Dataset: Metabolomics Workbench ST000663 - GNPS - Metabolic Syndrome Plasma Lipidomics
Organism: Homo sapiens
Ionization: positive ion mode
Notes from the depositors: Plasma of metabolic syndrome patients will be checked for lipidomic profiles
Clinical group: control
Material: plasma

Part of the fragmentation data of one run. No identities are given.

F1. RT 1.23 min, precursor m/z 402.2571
strong (>30%): 402.258
medium (5-30%): 199.071 200.075 201.076 301.167 302.169
weak (<5%): 55.056 57.072 58.073 83.087 98.983 101.098 102.099 119.088 143.007 145.012 202.080 300.165

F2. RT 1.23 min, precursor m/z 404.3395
strong (>30%): 124.116 130.013 175.017 204.079 304.173 369.269 387.192 387.214 387.230
medium (5-30%): 203.081 295.222 303.187 331.115 387.270

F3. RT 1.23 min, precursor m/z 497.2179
strong (>30%): 337.107 497.218
medium (5-30%): 162.945 180.955 281.044 355.122

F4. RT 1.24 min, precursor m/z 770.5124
strong (>30%): 399.250
medium (5-30%): 199.072 299.161 355.225

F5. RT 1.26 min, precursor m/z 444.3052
strong (>30%): 399.251
medium (5-30%): 199.073 299.163 427.306
weak (<5%): 315.179

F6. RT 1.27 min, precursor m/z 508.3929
strong (>30%): 184.072 473.365 491.371
medium (5-30%): 175.146 223.148 223.171 235.170 341.250 353.256 359.261 361.306 375.321 375.335 377.267 391.288 437.358 455.341 508.392

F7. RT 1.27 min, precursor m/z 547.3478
strong (>30%): 547.350
medium (5-30%): 184.072 185.072 186.081 529.343
weak (<5%): 86.097 104.108 105.111 127.004 187.082 364.150 421.232 461.218 529.318 529.377 530.360 530.384 545.585

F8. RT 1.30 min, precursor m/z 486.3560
strong (>30%): 88.112 486.355
medium (5-30%): 399.248

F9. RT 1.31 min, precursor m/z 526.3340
strong (>30%): 385.271 508.283
medium (5-30%): 354.278 467.273 491.381
weak (<5%): 104.107

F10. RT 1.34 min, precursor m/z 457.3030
strong (>30%): 59.063 457.304
medium (5-30%): 275.091 399.248
weak (<5%): 125.000 169.027 299.161

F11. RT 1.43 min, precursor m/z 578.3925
strong (>30%): 520.339
medium (5-30%): 184.074 451.166 459.249 518.320 561.283 578.391
weak (<5%): 502.335

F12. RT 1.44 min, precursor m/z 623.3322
strong (>30%): 623.331
medium (5-30%): 225.089 325.177
weak (<5%): 55.056 59.061 101.094 104.106 124.998 151.016 184.068 299.156 503.255

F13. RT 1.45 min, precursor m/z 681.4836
strong (>30%): 681.489
medium (5-30%): 664.409 664.437 664.462
weak (<5%): 133.085 184.072 292.228 336.271 537.328 538.320 577.379 584.482 621.279 621.343 623.330 639.360 663.459 664.391

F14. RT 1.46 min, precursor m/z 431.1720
strong (>30%): 431.175
medium (5-30%): 223.058 227.175 243.016 375.107
weak (<5%): 83.049 147.120 222.792 222.897 319.050 319.074

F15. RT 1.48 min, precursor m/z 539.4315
strong (>30%): 503.402 504.416 521.425
medium (5-30%): 104.110 221.149 223.168 375.369 379.295 391.356 405.376 450.379 459.299 468.392 475.418 479.258 485.392 522.158 522.417

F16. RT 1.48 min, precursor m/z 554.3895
strong (>30%): 184.072 496.337
medium (5-30%): 474.347 519.398 537.398 554.397

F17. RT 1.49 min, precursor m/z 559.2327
strong (>30%): 542.205
medium (5-30%): 223.052 430.079 486.142 559.233
weak (<5%): 279.114 297.126 335.179

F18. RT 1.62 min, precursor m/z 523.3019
strong (>30%): 184.072 523.302
medium (5-30%): 185.076
weak (<5%): 125.000

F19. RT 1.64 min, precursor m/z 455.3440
strong (>30%): 59.062 314.276 455.346
medium (5-30%): 62.063 277.201 313.270 394.241 437.280
weak (<5%): 133.064 149.028 313.295

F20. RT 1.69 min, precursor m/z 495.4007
strong (>30%): 184.075 380.100 436.171 478.219
medium (5-30%): 117.015 183.042 229.005 230.005 271.048 375.176 417.368 435.211 436.187 441.382 477.397 477.408 478.352 495.405

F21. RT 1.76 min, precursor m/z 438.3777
strong (>30%): 421.353 438.382
medium (5-30%): 89.061 133.088 239.149

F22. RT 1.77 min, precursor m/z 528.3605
strong (>30%): 469.291 528.362
medium (5-30%): 104.107 425.268
weak (<5%): 161.017 184.073 339.293 387.292 457.207 504.350 510.300

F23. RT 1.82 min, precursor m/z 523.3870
strong (>30%): 184.073 505.346
medium (5-30%): 104.108 105.110 125.000 185.076 340.293
weak (<5%): 86.098

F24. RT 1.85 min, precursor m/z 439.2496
strong (>30%): 319.194 439.247
medium (5-30%): 263.126 337.204 379.214

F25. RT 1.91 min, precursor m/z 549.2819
strong (>30%): 549.290
medium (5-30%): 59.062 184.072 490.234
weak (<5%): 86.098 104.107 133.067 229.002 325.277 435.163 489.246 519.257 531.312 531.347 531.375 532.271 532.346 543.368

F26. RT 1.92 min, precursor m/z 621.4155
strong (>30%): 621.412
medium (5-30%): 184.074 341.190 561.376
weak (<5%): 83.093 88.115 104.111 185.079 319.191 497.102 522.357 557.440 561.295 561.338 604.360 604.395

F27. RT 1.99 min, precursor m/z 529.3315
strong (>30%): 529.330
medium (5-30%): 104.108 327.291 473.127 492.346
weak (<5%): 86.098 316.944 327.222 327.274 409.169 425.229 445.190 469.300 490.780 492.317 499.787

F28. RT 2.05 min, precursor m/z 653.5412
strong (>30%): 653.544
medium (5-30%): 59.063 549.314 593.340 593.361 651.462
weak (<5%): 132.143 184.070 219.175 529.305 533.353 549.296 567.317 593.197 593.231 636.401 636.430 644.319

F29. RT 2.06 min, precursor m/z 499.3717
strong (>30%): 490.858 499.371
medium (5-30%): 71.089 89.061 133.087 199.124 290.918

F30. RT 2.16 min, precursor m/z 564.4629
strong (>30%): 529.423 547.434
medium (5-30%): 119.085 133.062 331.262 375.329 379.302 389.344 397.311 415.315 427.179 433.328 447.344 493.405 511.411 547.267 547.346 564.460

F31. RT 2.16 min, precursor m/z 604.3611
strong (>30%): 74.096 116.142 495.069 495.080 530.380
medium (5-30%): 119.084 531.276

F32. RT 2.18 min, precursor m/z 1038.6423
strong (>30%): 508.374 531.274 532.277 533.281 549.302 550.305
medium (5-30%): 119.085 398.206 548.301 1038.640
weak (<5%): 397.202 399.208

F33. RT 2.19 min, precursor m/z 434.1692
strong (>30%): 224.058 336.178 377.097 378.097 425.327
medium (5-30%): 57.072 133.085 148.122 216.149 223.049 244.172 245.999 272.208 280.128 318.701 321.034 322.035 378.123

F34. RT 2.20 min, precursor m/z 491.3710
strong (>30%): 491.368
medium (5-30%): 239.160 322.027 323.030 378.097 379.097 431.311 434.156 435.159 489.813
weak (<5%): 147.017 228.998 243.063 275.205 303.221 377.101 431.293 447.350

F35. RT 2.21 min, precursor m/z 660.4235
strong (>30%): 600.300 660.425
medium (5-30%): 104.105 184.076 506.297 600.273 622.335 624.352 643.333 643.437
weak (<5%): 129.103 600.253 600.376 601.228 618.293 622.325

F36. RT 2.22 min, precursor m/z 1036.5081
strong (>30%): 531.273 548.301
medium (5-30%): 397.198 1036.510

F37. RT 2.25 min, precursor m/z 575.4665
strong (>30%): 575.474
medium (5-30%): 305.258 323.275 411.174 429.180 473.199 515.334 539.444 557.461
weak (<5%): 124.999 389.338 471.181 515.227 515.373 557.492 558.241 558.338 565.692

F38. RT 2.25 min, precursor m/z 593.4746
strong (>30%): 558.458 575.465 593.470
medium (5-30%): 295.197 296.201 389.343 403.364 462.361 521.436 557.457 576.352 576.466 576.494
weak (<5%): 279.229 340.251 442.385 533.360 539.433

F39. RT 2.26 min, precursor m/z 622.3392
strong (>30%): 184.077 622.334
medium (5-30%): 104.106 524.313 562.323
weak (<5%): 162.945 465.229 562.184 615.473

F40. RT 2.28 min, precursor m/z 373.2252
strong (>30%): 295.195 313.209 355.214
medium (5-30%): 313.196 356.118
weak (<5%): 263.244

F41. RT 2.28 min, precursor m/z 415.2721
strong (>30%): 295.196 313.205
medium (5-30%): 355.219 373.230
weak (<5%): 331.216

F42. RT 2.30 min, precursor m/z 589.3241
strong (>30%): 589.326
medium (5-30%): 59.063
weak (<5%): 339.260

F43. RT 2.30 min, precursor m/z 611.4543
strong (>30%): 279.233 280.236 295.194 313.206 524.371 551.433 558.458 576.469 594.483
medium (5-30%): 355.215 390.348 403.356 404.362 540.443 557.470 569.436 575.472 593.489

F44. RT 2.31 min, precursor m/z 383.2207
strong (>30%): 119.087
medium (5-30%): 105.069 133.063 135.087 207.102

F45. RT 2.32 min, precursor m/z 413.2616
strong (>30%): 413.264
medium (5-30%): 119.088 231.069 295.192 295.229 313.209
weak (<5%): 57.073 79.058 133.092

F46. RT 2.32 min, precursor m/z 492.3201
strong (>30%): 363.173 419.233 475.303 475.378
medium (5-30%): 251.046 307.103 307.119 439.352 457.370 492.321
weak (<5%): 451.084 451.102

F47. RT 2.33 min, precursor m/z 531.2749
strong (>30%): 119.086 531.273
medium (5-30%): 133.065 263.130 307.113 397.198 411.185 471.302 472.305 529.643
weak (<5%): 104.106 161.022 220.124 235.147 279.114 279.128

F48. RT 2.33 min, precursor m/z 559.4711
strong (>30%): 559.476
medium (5-30%): 506.431
weak (<5%): 207.182 235.158 244.190 261.210 277.225 305.248 413.211 437.215 461.376 500.291 523.406 541.466 542.352 542.448 550.872 557.691

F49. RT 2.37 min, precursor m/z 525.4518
strong (>30%): 184.074 185.077 507.363
medium (5-30%): 104.108 105.111 125.000 342.308 523.690
weak (<5%): 86.098

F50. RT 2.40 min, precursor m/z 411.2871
strong (>30%): 299.163 411.289
medium (5-30%): 199.073
weak (<5%): 101.098 133.065 150.025 243.103

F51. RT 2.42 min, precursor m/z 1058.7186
strong (>30%): 1058.717
medium (5-30%): 524.369 1047.728
weak (<5%): 104.108 506.367 525.371 526.375 538.382 546.349 562.300 562.328 1055.318

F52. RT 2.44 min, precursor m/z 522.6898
strong (>30%): 104.108 184.074 459.217 477.234 491.796 504.350
medium (5-30%): 125.006 392.358 486.398 487.389 487.419 500.797 500.821 504.414 505.417 506.351
weak (<5%): 166.063 402.220

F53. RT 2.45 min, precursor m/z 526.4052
strong (>30%): 184.074 185.077 186.078 508.367
medium (5-30%): 86.098 104.108 105.112 125.001 343.313 524.693

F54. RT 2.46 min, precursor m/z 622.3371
strong (>30%): 622.341
medium (5-30%): 104.108 184.074 503.244 506.294 562.316
weak (<5%): 162.944 185.073 236.983 282.042 447.212 459.224 477.224 521.250 524.295 562.242 562.346 563.298

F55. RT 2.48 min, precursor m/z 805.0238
strong (>30%): 805.026
medium (5-30%): 543.344 787.569
weak (<5%): 104.108 506.364 513.809 522.317 522.830 524.371 543.845 562.323 617.476 619.383 642.294

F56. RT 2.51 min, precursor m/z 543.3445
strong (>30%): 543.342
medium (5-30%): 104.108 483.186 483.344 501.197 506.286 513.798
weak (<5%): 236.974 240.097 247.166 279.134 341.310 373.199 395.179 463.221 472.421 506.355 525.455

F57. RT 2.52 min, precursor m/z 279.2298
strong (>30%): 98.976 149.023 158.997 159.033 201.046
medium (5-30%): 173.052 177.008 177.042 205.090 219.017 219.056 261.227 279.231
weak (<5%): 67.056 81.073 116.987

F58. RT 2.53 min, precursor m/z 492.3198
strong (>30%): 307.108 363.169 419.227 475.297
medium (5-30%): 251.047 432.169 475.325 492.314
weak (<5%): 175.111 232.004

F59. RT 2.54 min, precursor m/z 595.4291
strong (>30%): 595.434
medium (5-30%): 279.233 297.253 541.470 542.469 559.474 560.477 577.482
weak (<5%): 229.002 261.229 280.236 303.248 316.188 405.382 435.172 435.337 448.347 578.502

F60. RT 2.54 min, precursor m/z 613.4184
strong (>30%): 578.487 596.494 613.426
medium (5-30%): 279.232 280.235 297.243 315.252 316.258 392.361 406.374 436.349 560.474 577.482 595.490
weak (<5%): 264.239 298.247 435.345 559.462
